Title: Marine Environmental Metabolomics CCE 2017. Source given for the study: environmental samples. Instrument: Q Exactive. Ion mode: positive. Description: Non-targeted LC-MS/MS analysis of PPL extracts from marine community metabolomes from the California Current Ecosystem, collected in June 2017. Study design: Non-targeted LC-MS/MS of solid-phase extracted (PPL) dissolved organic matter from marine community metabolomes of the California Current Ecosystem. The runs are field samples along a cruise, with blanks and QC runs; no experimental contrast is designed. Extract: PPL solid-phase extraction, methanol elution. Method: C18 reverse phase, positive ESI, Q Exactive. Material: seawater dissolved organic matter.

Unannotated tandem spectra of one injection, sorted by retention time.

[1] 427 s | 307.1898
| m/z | rel. int. |
|---|---|
| 133.101 | 25 |
| 145.101 | 31 |
| 151.076 | 100 |
| 159.117 | 23 |
| 187.112 | 31 |
| 189.128 | 36 |
| 207.138 | 42 |
| 215.107 | 24 |
| 229.122 | 23 |
| 233.117 | 32 |
| 247.169 | 23 |
| 289.144 | 25 |
| 289.179 | 51 |
| 307.190 | 62 |

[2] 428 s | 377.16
| m/z | rel. int. |
|---|---|
| 157.101 | 13 |
| 211.112 | 15 |
| 215.107 | 14 |
| 229.123 | 14 |
| 257.117 | 14 |
| 271.133 | 16 |
| 285.148 | 15 |
| 299.128 | 17 |
| 299.164 | 17 |
| 313.179 | 15 |
| 317.139 | 15 |
| 359.149 | 17 |
| 359.187 | 20 |
| 377.158 | 100 |

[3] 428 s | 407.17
| m/z | rel. int. |
|---|---|
| 227.107 | 10 |
| 241.122 | 14 |
| 255.138 | 11 |
| 269.117 | 15 |
| 297.112 | 12 |
| 301.143 | 12 |
| 311.127 | 10 |
| 315.123 | 11 |
| 329.138 | 16 |
| 347.149 | 11 |
| 375.142 | 14 |
| 389.154 | 12 |
| 389.201 | 11 |
| 407.169 | 100 |

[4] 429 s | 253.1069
| m/z | rel. int. |
|---|---|
| 105.070 | 30 |
| 119.086 | 27 |
| 135.081 | 17 |
| 147.080 | 28 |
| 149.096 | 20 |
| 151.076 | 41 |
| 165.091 | 31 |
| 175.076 | 17 |
| 179.070 | 100 |
| 179.106 | 20 |
| 193.086 | 58 |
| 221.080 | 20 |
| 225.112 | 97 |
| 253.106 | 16 |

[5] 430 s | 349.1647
| m/z | rel. int. |
|---|---|
| 119.086 | 19 |
| 157.101 | 21 |
| 171.117 | 25 |
| 215.107 | 22 |
| 225.128 | 23 |
| 229.122 | 23 |
| 243.138 | 38 |
| 271.133 | 33 |
| 285.148 | 29 |
| 289.144 | 21 |
| 303.159 | 31 |
| 331.154 | 42 |
| 331.191 | 21 |
| 349.165 | 100 |

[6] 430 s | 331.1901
| m/z | rel. int. |
|---|---|
| 107.086 | 6 |
| 149.096 | 6 |
| 151.076 | 6 |
| 157.101 | 8 |
| 177.091 | 5 |
| 211.113 | 6 |
| 234.162 | 7 |
| 257.117 | 7 |
| 275.128 | 6 |
| 285.185 | 7 |
| 295.170 | 5 |
| 313.143 | 5 |
| 313.179 | 35 |
| 331.191 | 100 |

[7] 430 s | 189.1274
| m/z | rel. int. |
|---|---|
| 105.070 | 6 |
| 119.086 | 9 |
| 131.086 | 3 |
| 133.101 | 4 |
| 143.085 | 6 |
| 145.101 | 18 |
| 147.081 | 7 |
| 147.117 | 16 |
| 156.094 | 22 |
| 159.117 | 12 |
| 161.096 | 5 |
| 171.117 | 56 |
| 174.104 | 7 |
| 189.128 | 100 |

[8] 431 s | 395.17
| m/z | rel. int. |
|---|---|
| 201.092 | 22 |
| 215.107 | 27 |
| 229.122 | 28 |
| 243.101 | 22 |
| 257.118 | 36 |
| 271.133 | 29 |
| 285.112 | 32 |
| 289.144 | 26 |
| 299.128 | 24 |
| 317.138 | 36 |
| 345.134 | 29 |
| 363.143 | 26 |
| 377.155 | 22 |
| 395.169 | 100 |

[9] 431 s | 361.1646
| m/z | rel. int. |
|---|---|
| 84.081 | 12 |
| 140.143 | 14 |
| 227.107 | 12 |
| 241.124 | 13 |
| 255.138 | 20 |
| 269.153 | 16 |
| 283.133 | 13 |
| 297.149 | 14 |
| 301.144 | 19 |
| 315.159 | 23 |
| 329.139 | 14 |
| 343.155 | 23 |
| 343.192 | 16 |
| 361.164 | 100 |

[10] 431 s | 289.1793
| m/z | rel. int. |
|---|---|
| 85.065 | 14 |
| 171.117 | 12 |
| 185.133 | 16 |
| 187.112 | 21 |
| 189.127 | 17 |
| 201.128 | 12 |
| 205.123 | 17 |
| 213.128 | 21 |
| 219.138 | 14 |
| 229.123 | 13 |
| 229.158 | 25 |
| 231.138 | 77 |
| 271.169 | 34 |
| 289.180 | 100 |

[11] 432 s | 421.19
| m/z | rel. int. |
|---|---|
| 237.128 | 17 |
| 255.137 | 20 |
| 269.118 | 21 |
| 269.154 | 18 |
| 283.132 | 23 |
| 297.148 | 19 |
| 315.159 | 18 |
| 325.143 | 21 |
| 343.155 | 28 |
| 357.170 | 21 |
| 361.168 | 18 |
| 389.162 | 24 |
| 403.173 | 26 |
| 421.189 | 100 |

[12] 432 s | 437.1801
| m/z | rel. int. |
|---|---|
| 107.086 | 61 |
| 239.107 | 71 |
| 257.117 | 60 |
| 271.133 | 66 |
| 281.117 | 57 |
| 299.128 | 94 |
| 313.143 | 52 |
| 317.102 | 62 |
| 327.122 | 89 |
| 341.138 | 73 |
| 345.134 | 78 |
| 359.150 | 79 |
| 387.140 | 65 |
| 405.156 | 100 |

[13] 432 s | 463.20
| m/z | rel. int. |
|---|---|
| 109.065 | 12 |
| 145.101 | 15 |
| 157.101 | 12 |
| 211.112 | 12 |
| 297.148 | 12 |
| 325.144 | 15 |
| 339.159 | 14 |
| 367.154 | 12 |
| 385.165 | 15 |
| 427.211 | 12 |
| 431.131 | 13 |
| 431.176 | 13 |
| 445.182 | 16 |
| 463.202 | 100 |

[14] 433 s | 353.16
| m/z | rel. int. |
|---|---|
| 173.096 | 45 |
| 187.112 | 50 |
| 201.091 | 43 |
| 205.122 | 40 |
| 215.107 | 67 |
| 229.123 | 46 |
| 233.117 | 56 |
| 247.133 | 47 |
| 261.112 | 51 |
| 275.128 | 70 |
| 293.138 | 44 |
| 303.122 | 40 |
| 335.149 | 38 |
| 353.159 | 100 |

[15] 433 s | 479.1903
| m/z | rel. int. |
|---|---|
| 93.070 | 8 |
| 107.086 | 8 |
| 109.065 | 9 |
| 119.086 | 9 |
| 211.112 | 9 |
| 295.131 | 8 |
| 341.138 | 10 |
| 369.133 | 10 |
| 401.160 | 10 |
| 429.153 | 9 |
| 447.166 | 16 |
| 447.347 | 11 |
| 461.176 | 8 |
| 479.192 | 100 |

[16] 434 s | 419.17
| m/z | rel. int. |
|---|---|
| 119.086 | 8 |
| 239.107 | 8 |
| 267.137 | 6 |
| 295.133 | 10 |
| 327.124 | 6 |
| 341.141 | 9 |
| 341.170 | 7 |
| 355.191 | 10 |
| 359.149 | 8 |
| 383.187 | 8 |
| 387.144 | 9 |
| 401.159 | 7 |
| 401.202 | 10 |
| 419.168 | 100 |

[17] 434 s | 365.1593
| m/z | rel. int. |
|---|---|
| 171.117 | 26 |
| 199.112 | 28 |
| 227.107 | 25 |
| 231.138 | 23 |
| 241.122 | 25 |
| 245.118 | 34 |
| 259.133 | 27 |
| 287.128 | 32 |
| 301.180 | 23 |
| 305.138 | 28 |
| 333.133 | 32 |
| 347.149 | 25 |
| 347.186 | 28 |
| 365.158 | 100 |

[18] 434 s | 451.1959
| m/z | rel. int. |
|---|---|
| 239.107 | 61 |
| 253.122 | 85 |
| 267.138 | 62 |
| 295.133 | 71 |
| 299.128 | 62 |
| 313.143 | 100 |
| 341.139 | 100 |
| 355.155 | 93 |
| 359.150 | 72 |
| 373.166 | 83 |
| 401.161 | 60 |
| 419.131 | 64 |
| 419.180 | 84 |
| 447.348 | 79 |

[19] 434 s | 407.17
| m/z | rel. int. |
|---|---|
| 227.106 | 13 |
| 241.123 | 14 |
| 269.117 | 14 |
| 283.133 | 13 |
| 287.128 | 15 |
| 297.148 | 12 |
| 301.143 | 14 |
| 315.127 | 12 |
| 315.154 | 12 |
| 329.138 | 16 |
| 347.150 | 14 |
| 375.143 | 19 |
| 389.154 | 14 |
| 407.169 | 100 |

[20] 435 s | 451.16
| m/z | rel. int. |
|---|---|
| 203.071 | 55 |
| 241.122 | 52 |
| 267.137 | 60 |
| 281.116 | 56 |
| 285.112 | 64 |
| 295.133 | 74 |
| 313.144 | 76 |
| 327.125 | 59 |
| 341.139 | 60 |
| 355.154 | 64 |
| 373.168 | 100 |
| 401.159 | 81 |
| 419.178 | 77 |
| 447.347 | 57 |

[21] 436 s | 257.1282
| m/z | rel. int. |
|---|---|
| 184.112 | 9 |
| 197.082 | 6 |
| 200.094 | 11 |
| 201.139 | 8 |
| 212.107 | 20 |
| 213.066 | 6 |
| 228.089 | 40 |
| 229.098 | 37 |
| 229.134 | 59 |
| 239.118 | 6 |
| 240.102 | 6 |
| 241.098 | 10 |
| 242.105 | 61 |
| 257.129 | 100 |

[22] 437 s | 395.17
| m/z | rel. int. |
|---|---|
| 215.107 | 30 |
| 229.122 | 36 |
| 239.107 | 24 |
| 243.101 | 30 |
| 243.138 | 26 |
| 257.117 | 40 |
| 271.133 | 32 |
| 285.112 | 36 |
| 299.128 | 27 |
| 303.122 | 34 |
| 317.138 | 44 |
| 345.133 | 28 |
| 363.144 | 34 |
| 395.170 | 100 |

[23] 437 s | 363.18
| m/z | rel. int. |
|---|---|
| 171.117 | 36 |
| 225.127 | 33 |
| 229.122 | 37 |
| 239.144 | 37 |
| 243.138 | 46 |
| 257.153 | 49 |
| 271.168 | 35 |
| 285.149 | 65 |
| 299.164 | 51 |
| 303.154 | 34 |
| 317.175 | 47 |
| 327.160 | 38 |
| 345.170 | 64 |
| 363.180 | 100 |

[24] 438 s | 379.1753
| m/z | rel. int. |
|---|---|
| 171.117 | 27 |
| 213.128 | 28 |
| 241.123 | 31 |
| 255.138 | 38 |
| 259.133 | 27 |
| 273.148 | 38 |
| 287.128 | 38 |
| 301.143 | 49 |
| 315.159 | 27 |
| 319.155 | 32 |
| 333.170 | 27 |
| 347.150 | 38 |
| 361.164 | 40 |
| 379.175 | 100 |

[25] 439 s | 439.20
| m/z | rel. int. |
|---|---|
| 185.096 | 57 |
| 227.107 | 61 |
| 241.123 | 75 |
| 255.138 | 58 |
| 269.118 | 71 |
| 283.132 | 69 |
| 287.127 | 71 |
| 301.108 | 73 |
| 301.143 | 95 |
| 329.139 | 100 |
| 343.155 | 62 |
| 347.150 | 58 |
| 361.164 | 75 |
| 407.133 | 60 |

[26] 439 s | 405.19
| m/z | rel. int. |
|---|---|
| 133.102 | 23 |
| 253.123 | 24 |
| 267.136 | 25 |
| 285.115 | 27 |
| 285.148 | 24 |
| 299.128 | 28 |
| 313.143 | 32 |
| 327.123 | 23 |
| 327.160 | 31 |
| 341.175 | 32 |
| 359.186 | 30 |
| 373.127 | 28 |
| 387.181 | 47 |
| 405.192 | 100 |

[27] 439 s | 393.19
| m/z | rel. int. |
|---|---|
| 213.127 | 37 |
| 227.107 | 34 |
| 255.101 | 39 |
| 269.154 | 51 |
| 273.113 | 39 |
| 287.127 | 39 |
| 297.148 | 41 |
| 315.122 | 47 |
| 315.159 | 55 |
| 333.134 | 35 |
| 343.155 | 39 |
| 361.127 | 38 |
| 375.181 | 43 |
| 393.192 | 100 |

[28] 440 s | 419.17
| m/z | rel. int. |
|---|---|
| 109.065 | 7 |
| 281.117 | 7 |
| 295.169 | 7 |
| 299.128 | 7 |
| 313.179 | 6 |
| 327.159 | 7 |
| 341.138 | 7 |
| 341.176 | 7 |
| 355.191 | 7 |
| 359.148 | 10 |
| 383.186 | 7 |
| 387.140 | 9 |
| 401.203 | 11 |
| 419.168 | 100 |

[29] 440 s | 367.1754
| m/z | rel. int. |
|---|---|
| 187.112 | 63 |
| 201.091 | 55 |
| 201.128 | 54 |
| 215.107 | 69 |
| 229.122 | 82 |
| 257.116 | 63 |
| 271.133 | 68 |
| 275.128 | 83 |
| 289.143 | 100 |
| 307.154 | 60 |
| 317.138 | 65 |
| 335.149 | 64 |
| 349.165 | 61 |
| 367.175 | 71 |

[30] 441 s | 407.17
| m/z | rel. int. |
|---|---|
| 223.112 | 12 |
| 227.108 | 13 |
| 241.123 | 13 |
| 269.117 | 18 |
| 283.133 | 14 |
| 315.123 | 14 |
| 329.138 | 17 |
| 329.175 | 13 |
| 347.150 | 14 |
| 361.164 | 11 |
| 375.143 | 16 |
| 389.152 | 11 |
| 389.205 | 11 |
| 407.169 | 100 |

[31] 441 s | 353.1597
| m/z | rel. int. |
|---|---|
| 166.060 | 19 |
| 173.096 | 26 |
| 187.112 | 20 |
| 215.107 | 31 |
| 229.122 | 21 |
| 233.117 | 24 |
| 243.102 | 19 |
| 261.112 | 22 |
| 275.128 | 32 |
| 293.138 | 18 |
| 303.122 | 19 |
| 321.133 | 17 |
| 335.185 | 21 |
| 353.158 | 100 |

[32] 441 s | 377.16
| m/z | rel. int. |
|---|---|
| 183.117 | 12 |
| 211.112 | 15 |
| 229.123 | 12 |
| 239.107 | 13 |
| 257.117 | 13 |
| 285.112 | 13 |
| 299.127 | 15 |
| 299.164 | 13 |
| 317.139 | 18 |
| 331.154 | 12 |
| 345.134 | 13 |
| 359.148 | 15 |
| 359.187 | 16 |
| 377.158 | 100 |

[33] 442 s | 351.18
| m/z | rel. int. |
|---|---|
| 157.101 | 55 |
| 203.107 | 66 |
| 231.102 | 70 |
| 231.138 | 53 |
| 245.117 | 62 |
| 259.097 | 52 |
| 273.113 | 59 |
| 273.149 | 81 |
| 287.164 | 56 |
| 291.123 | 70 |
| 315.159 | 54 |
| 319.119 | 55 |
| 333.170 | 100 |
| 351.180 | 99 |

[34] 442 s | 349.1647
| m/z | rel. int. |
|---|---|
| 187.112 | 23 |
| 215.108 | 21 |
| 229.122 | 27 |
| 243.138 | 31 |
| 257.118 | 26 |
| 257.153 | 22 |
| 271.133 | 38 |
| 285.149 | 28 |
| 289.144 | 26 |
| 303.159 | 32 |
| 313.143 | 23 |
| 331.154 | 38 |
| 331.190 | 26 |
| 349.164 | 100 |

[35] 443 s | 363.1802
| m/z | rel. int. |
|---|---|
| 215.107 | 28 |
| 225.127 | 30 |
| 229.122 | 30 |
| 257.118 | 30 |
| 257.153 | 31 |
| 285.148 | 41 |
| 299.164 | 50 |
| 303.122 | 35 |
| 303.159 | 38 |
| 317.174 | 44 |
| 327.159 | 33 |
| 331.154 | 47 |
| 345.170 | 58 |
| 363.181 | 100 |

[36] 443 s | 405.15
| m/z | rel. int. |
|---|---|
| 157.102 | 7 |
| 225.128 | 7 |
| 243.138 | 7 |
| 267.137 | 11 |
| 295.132 | 7 |
| 313.143 | 7 |
| 327.122 | 8 |
| 327.159 | 13 |
| 341.175 | 7 |
| 345.131 | 8 |
| 359.187 | 9 |
| 373.126 | 9 |
| 387.180 | 13 |
| 405.152 | 100 |

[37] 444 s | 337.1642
| m/z | rel. int. |
|---|---|
| 97.028 | 32 |
| 151.076 | 31 |
| 161.096 | 10 |
| 171.117 | 11 |
| 175.112 | 12 |
| 189.090 | 10 |
| 189.127 | 15 |
| 207.138 | 19 |
| 217.122 | 13 |
| 235.133 | 100 |
| 259.132 | 16 |
| 305.138 | 10 |
| 319.154 | 14 |
| 337.163 | 21 |

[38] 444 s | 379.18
| m/z | rel. int. |
|---|---|
| 171.117 | 28 |
| 199.112 | 31 |
| 227.107 | 28 |
| 241.122 | 36 |
| 255.138 | 29 |
| 259.133 | 31 |
| 273.149 | 31 |
| 283.132 | 27 |
| 287.128 | 26 |
| 301.143 | 45 |
| 319.155 | 31 |
| 347.150 | 37 |
| 361.165 | 39 |
| 379.175 | 100 |

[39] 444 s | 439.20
| m/z | rel. int. |
|---|---|
| 157.101 | 70 |
| 227.106 | 72 |
| 241.123 | 95 |
| 255.139 | 69 |
| 269.118 | 71 |
| 283.132 | 94 |
| 301.143 | 78 |
| 315.158 | 70 |
| 329.139 | 100 |
| 343.155 | 98 |
| 347.151 | 78 |
| 357.132 | 80 |
| 361.164 | 74 |
| 389.162 | 76 |

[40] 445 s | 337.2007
| m/z | rel. int. |
|---|---|
| 97.028 | 32 |
| 129.055 | 6 |
| 151.076 | 33 |
| 161.096 | 6 |
| 175.112 | 8 |
| 189.127 | 14 |
| 207.138 | 18 |
| 217.122 | 6 |
| 235.133 | 100 |
| 259.133 | 6 |
| 305.174 | 10 |
| 319.153 | 5 |
| 319.227 | 5 |
| 337.201 | 85 |

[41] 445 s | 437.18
| m/z | rel. int. |
|---|---|
| 101.060 | 10 |
| 229.122 | 12 |
| 253.123 | 11 |
| 257.117 | 10 |
| 299.127 | 13 |
| 313.143 | 10 |
| 327.123 | 13 |
| 345.135 | 12 |
| 359.149 | 14 |
| 373.130 | 16 |
| 387.139 | 10 |
| 405.157 | 20 |
| 419.160 | 10 |
| 437.185 | 100 |

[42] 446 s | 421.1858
| m/z | rel. int. |
|---|---|
| 223.112 | 14 |
| 255.138 | 20 |
| 283.132 | 20 |
| 297.148 | 16 |
| 311.126 | 14 |
| 315.160 | 17 |
| 329.139 | 15 |
| 343.155 | 25 |
| 361.166 | 16 |
| 371.148 | 18 |
| 385.163 | 14 |
| 389.164 | 21 |
| 403.172 | 19 |
| 421.187 | 100 |

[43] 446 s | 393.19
| m/z | rel. int. |
|---|---|
| 227.107 | 56 |
| 241.123 | 48 |
| 255.138 | 75 |
| 269.153 | 58 |
| 283.132 | 48 |
| 287.128 | 52 |
| 297.148 | 56 |
| 301.106 | 53 |
| 315.159 | 74 |
| 343.154 | 49 |
| 361.129 | 52 |
| 361.164 | 48 |
| 375.183 | 56 |
| 393.191 | 100 |

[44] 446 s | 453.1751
| m/z | rel. int. |
|---|---|
| 107.085 | 12 |
| 241.123 | 12 |
| 255.103 | 16 |
| 269.117 | 15 |
| 283.132 | 12 |
| 287.127 | 12 |
| 315.122 | 14 |
| 329.139 | 12 |
| 361.128 | 13 |
| 375.144 | 12 |
| 375.182 | 13 |
| 421.146 | 13 |
| 447.345 | 13 |
| 453.173 | 100 |

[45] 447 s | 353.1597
| m/z | rel. int. |
|---|---|
| 145.101 | 43 |
| 173.096 | 71 |
| 191.107 | 47 |
| 205.122 | 53 |
| 215.107 | 62 |
| 219.102 | 65 |
| 233.117 | 68 |
| 243.101 | 46 |
| 247.133 | 45 |
| 261.112 | 62 |
| 275.128 | 62 |
| 293.138 | 50 |
| 321.133 | 50 |
| 353.159 | 100 |

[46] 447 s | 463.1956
| m/z | rel. int. |
|---|---|
| 107.085 | 12 |
| 145.101 | 10 |
| 159.080 | 9 |
| 211.112 | 10 |
| 283.132 | 11 |
| 325.143 | 11 |
| 339.159 | 11 |
| 353.176 | 9 |
| 385.163 | 12 |
| 403.174 | 10 |
| 413.159 | 11 |
| 431.173 | 10 |
| 447.348 | 10 |
| 463.199 | 100 |

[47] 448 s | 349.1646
| m/z | rel. int. |
|---|---|
| 81.070 | 25 |
| 187.112 | 20 |
| 215.107 | 23 |
| 229.122 | 28 |
| 243.138 | 24 |
| 257.153 | 22 |
| 271.133 | 34 |
| 285.148 | 27 |
| 289.143 | 25 |
| 303.159 | 25 |
| 317.108 | 36 |
| 331.154 | 35 |
| 331.191 | 27 |
| 349.164 | 100 |

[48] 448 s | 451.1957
| m/z | rel. int. |
|---|---|
| 107.086 | 63 |
| 109.065 | 62 |
| 157.101 | 65 |
| 213.091 | 66 |
| 225.128 | 70 |
| 267.138 | 71 |
| 285.112 | 77 |
| 295.132 | 74 |
| 299.128 | 65 |
| 341.139 | 78 |
| 355.154 | 65 |
| 359.150 | 100 |
| 373.165 | 68 |
| 447.347 | 71 |

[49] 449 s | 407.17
| m/z | rel. int. |
|---|---|
| 227.107 | 12 |
| 241.123 | 11 |
| 255.138 | 10 |
| 269.117 | 12 |
| 283.133 | 14 |
| 287.128 | 12 |
| 297.112 | 10 |
| 301.143 | 12 |
| 311.127 | 10 |
| 315.123 | 11 |
| 329.138 | 15 |
| 375.144 | 15 |
| 389.152 | 10 |
| 407.168 | 100 |

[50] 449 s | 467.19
| m/z | rel. int. |
|---|---|
| 171.117 | 68 |
| 215.107 | 72 |
| 227.107 | 68 |
| 269.117 | 71 |
| 297.111 | 93 |
| 297.148 | 69 |
| 311.127 | 92 |
| 315.122 | 100 |
| 329.139 | 91 |
| 357.133 | 96 |
| 371.149 | 72 |
| 389.159 | 71 |
| 435.163 | 98 |
| 447.347 | 78 |

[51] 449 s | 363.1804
| m/z | rel. int. |
|---|---|
| 243.102 | 25 |
| 243.138 | 34 |
| 257.116 | 31 |
| 257.154 | 37 |
| 285.149 | 51 |
| 299.164 | 41 |
| 303.125 | 25 |
| 303.157 | 25 |
| 317.175 | 38 |
| 327.159 | 29 |
| 331.122 | 26 |
| 331.149 | 25 |
| 345.170 | 61 |
| 363.181 | 100 |

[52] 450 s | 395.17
| m/z | rel. int. |
|---|---|
| 173.096 | 20 |
| 211.111 | 19 |
| 215.107 | 25 |
| 229.122 | 21 |
| 239.107 | 19 |
| 243.101 | 19 |
| 257.118 | 35 |
| 271.133 | 26 |
| 285.112 | 22 |
| 299.164 | 19 |
| 317.139 | 30 |
| 345.134 | 23 |
| 363.144 | 24 |
| 395.169 | 100 |

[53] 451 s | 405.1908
| m/z | rel. int. |
|---|---|
| 183.117 | 24 |
| 215.107 | 31 |
| 253.124 | 30 |
| 295.133 | 23 |
| 299.128 | 26 |
| 299.164 | 31 |
| 313.143 | 30 |
| 327.160 | 38 |
| 341.176 | 28 |
| 345.172 | 25 |
| 373.123 | 25 |
| 373.170 | 34 |
| 387.179 | 40 |
| 405.191 | 100 |

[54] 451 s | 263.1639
| m/z | rel. int. |
|---|---|
| 119.086 | 7 |
| 133.101 | 6 |
| 135.080 | 5 |
| 143.086 | 3 |
| 147.081 | 12 |
| 157.101 | 3 |
| 159.117 | 5 |
| 161.096 | 10 |
| 185.133 | 5 |
| 189.091 | 8 |
| 203.143 | 9 |
| 207.102 | 9 |
| 245.154 | 6 |
| 263.164 | 100 |

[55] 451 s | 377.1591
| m/z | rel. int. |
|---|---|
| 171.117 | 11 |
| 225.128 | 11 |
| 229.123 | 11 |
| 239.107 | 11 |
| 257.117 | 12 |
| 271.133 | 11 |
| 271.168 | 11 |
| 299.132 | 13 |
| 299.164 | 12 |
| 317.138 | 15 |
| 331.154 | 13 |
| 345.136 | 12 |
| 359.186 | 17 |
| 377.158 | 100 |

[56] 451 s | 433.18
| m/z | rel. int. |
|---|---|
| 105.070 | 70 |
| 119.086 | 52 |
| 145.101 | 52 |
| 147.080 | 54 |
| 157.101 | 58 |
| 199.112 | 52 |
| 253.122 | 63 |
| 295.132 | 70 |
| 309.148 | 61 |
| 355.154 | 70 |
| 387.179 | 65 |
| 401.161 | 100 |
| 415.167 | 71 |
| 415.216 | 68 |

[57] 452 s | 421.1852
| m/z | rel. int. |
|---|---|
| 173.096 | 15 |
| 237.129 | 16 |
| 241.123 | 19 |
| 255.139 | 19 |
| 269.119 | 15 |
| 283.132 | 26 |
| 297.148 | 15 |
| 325.144 | 17 |
| 329.139 | 15 |
| 343.155 | 26 |
| 371.148 | 15 |
| 389.161 | 19 |
| 403.170 | 20 |
| 421.187 | 100 |

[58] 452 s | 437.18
| m/z | rel. int. |
|---|---|
| 201.091 | 8 |
| 211.113 | 10 |
| 215.107 | 10 |
| 239.108 | 9 |
| 243.101 | 9 |
| 257.116 | 9 |
| 271.133 | 10 |
| 299.128 | 16 |
| 313.144 | 8 |
| 327.122 | 13 |
| 345.133 | 9 |
| 359.147 | 13 |
| 405.151 | 14 |
| 437.184 | 100 |

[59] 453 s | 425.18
| m/z | rel. int. |
|---|---|
| 189.091 | 64 |
| 213.092 | 68 |
| 227.108 | 85 |
| 255.101 | 72 |
| 269.117 | 63 |
| 273.112 | 73 |
| 287.128 | 100 |
| 301.143 | 70 |
| 315.122 | 87 |
| 329.139 | 69 |
| 333.134 | 73 |
| 347.150 | 100 |
| 375.142 | 67 |
| 393.156 | 74 |

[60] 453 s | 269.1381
| m/z | rel. int. |
|---|---|
| 107.086 | 7 |
| 117.070 | 10 |
| 131.086 | 16 |
| 135.081 | 82 |
| 145.065 | 15 |
| 149.096 | 20 |
| 159.081 | 18 |
| 163.076 | 12 |
| 177.091 | 100 |
| 187.076 | 9 |
| 205.086 | 58 |
| 209.117 | 9 |
| 219.102 | 17 |
| 237.112 | 19 |

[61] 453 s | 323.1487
| m/z | rel. int. |
|---|---|
| 109.065 | 20 |
| 157.101 | 19 |
| 175.112 | 21 |
| 185.096 | 22 |
| 203.106 | 33 |
| 217.122 | 28 |
| 231.102 | 27 |
| 245.117 | 41 |
| 263.128 | 33 |
| 265.143 | 23 |
| 291.123 | 28 |
| 305.138 | 29 |
| 305.175 | 25 |
| 323.148 | 100 |

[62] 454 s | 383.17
| m/z | rel. int. |
|---|---|
| 185.097 | 63 |
| 203.107 | 83 |
| 213.091 | 52 |
| 217.086 | 53 |
| 217.123 | 62 |
| 227.108 | 65 |
| 231.102 | 61 |
| 245.117 | 100 |
| 259.133 | 69 |
| 273.112 | 95 |
| 291.122 | 71 |
| 305.139 | 85 |
| 333.132 | 57 |
| 351.146 | 63 |

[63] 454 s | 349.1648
| m/z | rel. int. |
|---|---|
| 81.070 | 25 |
| 84.081 | 24 |
| 197.133 | 22 |
| 215.107 | 23 |
| 229.122 | 35 |
| 243.138 | 31 |
| 257.117 | 23 |
| 271.133 | 36 |
| 289.143 | 34 |
| 303.159 | 28 |
| 317.139 | 23 |
| 331.154 | 31 |
| 331.191 | 31 |
| 349.164 | 100 |

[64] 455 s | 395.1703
| m/z | rel. int. |
|---|---|
| 173.096 | 19 |
| 187.112 | 19 |
| 211.112 | 20 |
| 229.123 | 28 |
| 243.102 | 19 |
| 257.117 | 30 |
| 271.133 | 19 |
| 275.128 | 24 |
| 285.112 | 24 |
| 299.128 | 20 |
| 303.123 | 26 |
| 317.138 | 36 |
| 363.145 | 22 |
| 395.168 | 100 |

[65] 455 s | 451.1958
| m/z | rel. int. |
|---|---|
| 133.101 | 14 |
| 241.123 | 14 |
| 253.122 | 18 |
| 281.117 | 15 |
| 285.149 | 16 |
| 313.143 | 19 |
| 327.159 | 15 |
| 341.139 | 18 |
| 355.155 | 16 |
| 373.166 | 23 |
| 401.160 | 15 |
| 419.177 | 20 |
| 433.186 | 14 |
| 451.200 | 100 |

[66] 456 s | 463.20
| m/z | rel. int. |
|---|---|
| 109.065 | 10 |
| 119.085 | 12 |
| 135.081 | 9 |
| 265.122 | 9 |
| 283.132 | 9 |
| 307.132 | 9 |
| 325.143 | 13 |
| 339.161 | 9 |
| 385.164 | 10 |
| 409.293 | 8 |
| 427.303 | 18 |
| 431.175 | 14 |
| 447.348 | 11 |
| 463.197 | 100 |

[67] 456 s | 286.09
| m/z | rel. int. |
|---|---|
| 182.050 | 16 |
| 194.050 | 60 |
| 231.070 | 3 |
| 248.097 | 7 |
| 250.112 | 100 |
| 286.091 | 6 |

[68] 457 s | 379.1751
| m/z | rel. int. |
|---|---|
| 199.112 | 30 |
| 213.128 | 30 |
| 227.107 | 29 |
| 241.122 | 36 |
| 255.138 | 33 |
| 273.148 | 32 |
| 283.133 | 34 |
| 287.128 | 33 |
| 301.143 | 48 |
| 319.154 | 40 |
| 333.170 | 34 |
| 347.150 | 40 |
| 361.164 | 38 |
| 379.175 | 100 |

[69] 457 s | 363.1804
| m/z | rel. int. |
|---|---|
| 197.132 | 28 |
| 229.122 | 28 |
| 239.143 | 26 |
| 243.138 | 33 |
| 257.154 | 35 |
| 285.148 | 44 |
| 299.163 | 37 |
| 303.122 | 29 |
| 303.159 | 32 |
| 317.174 | 35 |
| 327.159 | 27 |
| 331.154 | 34 |
| 345.170 | 53 |
| 363.180 | 100 |

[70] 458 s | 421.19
| m/z | rel. int. |
|---|---|
| 241.122 | 14 |
| 255.138 | 12 |
| 265.123 | 11 |
| 283.132 | 16 |
| 297.149 | 12 |
| 311.128 | 13 |
| 315.159 | 12 |
| 325.143 | 12 |
| 329.139 | 15 |
| 343.154 | 17 |
| 371.149 | 14 |
| 389.162 | 20 |
| 403.171 | 16 |
| 421.186 | 100 |

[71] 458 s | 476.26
| m/z | rel. int. |
|---|---|
| 107.086 | 2 |
| 119.086 | 2 |
| 122.097 | 2 |
| 131.086 | 2 |
| 133.102 | 2 |
| 152.107 | 5 |
| 159.080 | 2 |
| 173.097 | 2 |
| 174.128 | 2 |
| 192.139 | 8 |
| 288.196 | 2 |
| 422.269 | 21 |
| 440.280 | 55 |
| 476.257 | 100 |

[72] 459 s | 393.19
| m/z | rel. int. |
|---|---|
| 227.107 | 55 |
| 241.123 | 55 |
| 255.101 | 53 |
| 255.138 | 83 |
| 269.116 | 56 |
| 269.152 | 65 |
| 273.147 | 54 |
| 283.131 | 58 |
| 297.147 | 55 |
| 301.142 | 55 |
| 315.158 | 78 |
| 329.174 | 57 |
| 375.179 | 77 |
| 393.191 | 100 |

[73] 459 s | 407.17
| m/z | rel. int. |
|---|---|
| 171.117 | 9 |
| 227.108 | 10 |
| 241.123 | 12 |
| 255.102 | 9 |
| 269.117 | 11 |
| 283.133 | 9 |
| 301.143 | 11 |
| 311.127 | 9 |
| 315.122 | 12 |
| 329.138 | 11 |
| 347.149 | 11 |
| 375.143 | 15 |
| 389.200 | 9 |
| 407.168 | 100 |

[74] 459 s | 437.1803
| m/z | rel. int. |
|---|---|
| 173.096 | 8 |
| 211.113 | 10 |
| 239.107 | 11 |
| 271.133 | 11 |
| 285.117 | 9 |
| 285.149 | 8 |
| 299.128 | 11 |
| 327.127 | 9 |
| 327.159 | 8 |
| 345.133 | 11 |
| 359.145 | 9 |
| 387.140 | 10 |
| 405.153 | 15 |
| 437.183 | 100 |

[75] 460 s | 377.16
| m/z | rel. int. |
|---|---|
| 225.128 | 12 |
| 253.123 | 12 |
| 257.117 | 11 |
| 271.132 | 12 |
| 285.148 | 11 |
| 299.128 | 11 |
| 299.164 | 13 |
| 313.179 | 11 |
| 317.139 | 12 |
| 327.160 | 11 |
| 345.136 | 14 |
| 345.168 | 12 |
| 359.186 | 20 |
| 377.158 | 100 |

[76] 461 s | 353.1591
| m/z | rel. int. |
|---|---|
| 145.101 | 7 |
| 173.096 | 11 |
| 187.112 | 10 |
| 201.091 | 9 |
| 215.108 | 13 |
| 219.102 | 8 |
| 229.122 | 7 |
| 233.117 | 9 |
| 247.132 | 9 |
| 261.112 | 13 |
| 275.128 | 13 |
| 293.138 | 9 |
| 321.133 | 11 |
| 353.158 | 100 |

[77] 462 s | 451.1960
| m/z | rel. int. |
|---|---|
| 121.101 | 68 |
| 123.080 | 69 |
| 166.123 | 100 |
| 199.113 | 66 |
| 225.128 | 80 |
| 299.127 | 76 |
| 313.143 | 84 |
| 327.159 | 70 |
| 331.155 | 76 |
| 341.139 | 69 |
| 355.155 | 71 |
| 359.149 | 79 |
| 373.165 | 93 |
| 419.174 | 92 |

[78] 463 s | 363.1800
| m/z | rel. int. |
|---|---|
| 157.101 | 30 |
| 243.138 | 34 |
| 257.118 | 31 |
| 257.153 | 29 |
| 271.133 | 28 |
| 285.112 | 31 |
| 285.148 | 53 |
| 299.164 | 44 |
| 303.159 | 35 |
| 317.175 | 41 |
| 327.159 | 31 |
| 331.155 | 37 |
| 345.170 | 73 |
| 363.180 | 100 |

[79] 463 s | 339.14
| m/z | rel. int. |
|---|---|
| 173.096 | 11 |
| 187.112 | 10 |
| 201.091 | 13 |
| 205.086 | 10 |
| 219.101 | 15 |
| 233.117 | 9 |
| 247.096 | 11 |
| 261.149 | 14 |
| 265.073 | 10 |
| 275.165 | 11 |
| 279.122 | 13 |
| 307.117 | 10 |
| 321.169 | 12 |
| 339.142 | 100 |

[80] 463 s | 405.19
| m/z | rel. int. |
|---|---|
| 109.065 | 17 |
| 119.086 | 14 |
| 157.102 | 15 |
| 171.117 | 14 |
| 225.128 | 14 |
| 267.138 | 14 |
| 313.143 | 14 |
| 313.179 | 15 |
| 327.159 | 22 |
| 341.175 | 16 |
| 359.186 | 18 |
| 373.125 | 20 |
| 387.181 | 22 |
| 405.191 | 100 |

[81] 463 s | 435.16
| m/z | rel. int. |
|---|---|
| 215.107 | 6 |
| 227.107 | 6 |
| 239.107 | 6 |
| 255.137 | 6 |
| 297.148 | 8 |
| 315.123 | 6 |
| 315.159 | 6 |
| 325.143 | 7 |
| 343.155 | 7 |
| 357.170 | 9 |
| 403.130 | 10 |
| 403.183 | 7 |
| 417.192 | 10 |
| 435.156 | 100 |

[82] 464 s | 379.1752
| m/z | rel. int. |
|---|---|
| 199.112 | 26 |
| 213.127 | 29 |
| 227.107 | 24 |
| 241.123 | 40 |
| 255.138 | 33 |
| 259.133 | 27 |
| 269.117 | 23 |
| 273.149 | 23 |
| 301.143 | 41 |
| 319.154 | 29 |
| 329.138 | 28 |
| 347.150 | 44 |
| 361.164 | 26 |
| 379.175 | 100 |

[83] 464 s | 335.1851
| m/z | rel. int. |
|---|---|
| 119.086 | 35 |
| 133.101 | 33 |
| 145.101 | 35 |
| 173.096 | 35 |
| 215.108 | 43 |
| 229.123 | 42 |
| 257.118 | 35 |
| 257.153 | 32 |
| 271.169 | 38 |
| 275.128 | 41 |
| 303.123 | 37 |
| 303.159 | 40 |
| 317.175 | 51 |
| 335.185 | 100 |

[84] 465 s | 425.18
| m/z | rel. int. |
|---|---|
| 213.092 | 20 |
| 227.107 | 21 |
| 241.122 | 20 |
| 245.118 | 19 |
| 255.102 | 20 |
| 287.128 | 24 |
| 301.144 | 19 |
| 315.122 | 26 |
| 323.138 | 19 |
| 333.134 | 20 |
| 347.149 | 22 |
| 365.157 | 27 |
| 393.156 | 24 |
| 425.178 | 100 |

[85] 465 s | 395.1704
| m/z | rel. int. |
|---|---|
| 187.112 | 15 |
| 215.108 | 23 |
| 229.123 | 27 |
| 257.118 | 25 |
| 271.131 | 15 |
| 275.128 | 18 |
| 285.112 | 21 |
| 289.144 | 18 |
| 303.123 | 21 |
| 317.138 | 26 |
| 335.148 | 21 |
| 345.134 | 17 |
| 363.144 | 27 |
| 395.169 | 100 |

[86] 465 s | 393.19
| m/z | rel. int. |
|---|---|
| 173.096 | 42 |
| 213.092 | 45 |
| 213.128 | 42 |
| 241.123 | 43 |
| 255.139 | 54 |
| 269.154 | 49 |
| 283.133 | 42 |
| 301.143 | 45 |
| 315.159 | 72 |
| 343.155 | 50 |
| 361.126 | 46 |
| 361.167 | 51 |
| 375.181 | 55 |
| 393.192 | 100 |

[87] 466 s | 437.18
| m/z | rel. int. |
|---|---|
| 145.102 | 8 |
| 173.096 | 8 |
| 271.135 | 9 |
| 285.114 | 9 |
| 299.129 | 11 |
| 299.165 | 9 |
| 313.146 | 8 |
| 327.124 | 11 |
| 327.155 | 9 |
| 341.141 | 7 |
| 345.173 | 8 |
| 377.160 | 8 |
| 405.153 | 11 |
| 437.182 | 100 |

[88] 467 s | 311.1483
| m/z | rel. int. |
|---|---|
| 91.054 | 10 |
| 149.096 | 9 |
| 159.081 | 13 |
| 163.076 | 18 |
| 173.096 | 12 |
| 177.091 | 28 |
| 191.107 | 13 |
| 201.091 | 10 |
| 205.086 | 100 |
| 209.117 | 20 |
| 219.102 | 24 |
| 247.097 | 29 |
| 251.128 | 35 |
| 279.122 | 15 |

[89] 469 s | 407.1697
| m/z | rel. int. |
|---|---|
| 199.112 | 9 |
| 227.107 | 12 |
| 241.124 | 10 |
| 255.138 | 10 |
| 269.118 | 10 |
| 283.133 | 10 |
| 287.128 | 10 |
| 301.143 | 11 |
| 315.123 | 9 |
| 329.138 | 15 |
| 347.150 | 11 |
| 375.142 | 16 |
| 389.152 | 9 |
| 407.169 | 100 |

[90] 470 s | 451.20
| m/z | rel. int. |
|---|---|
| 159.081 | 61 |
| 173.097 | 56 |
| 229.123 | 65 |
| 241.123 | 63 |
| 253.123 | 59 |
| 281.117 | 62 |
| 313.143 | 87 |
| 327.124 | 57 |
| 341.139 | 55 |
| 359.153 | 69 |
| 373.167 | 61 |
| 401.160 | 61 |
| 419.172 | 100 |
| 447.347 | 58 |

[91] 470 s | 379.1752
| m/z | rel. int. |
|---|---|
| 171.117 | 16 |
| 213.128 | 17 |
| 227.108 | 16 |
| 241.123 | 24 |
| 255.138 | 18 |
| 259.133 | 19 |
| 269.117 | 15 |
| 273.149 | 17 |
| 287.128 | 20 |
| 301.143 | 25 |
| 319.154 | 18 |
| 347.151 | 19 |
| 361.164 | 15 |
| 379.174 | 100 |
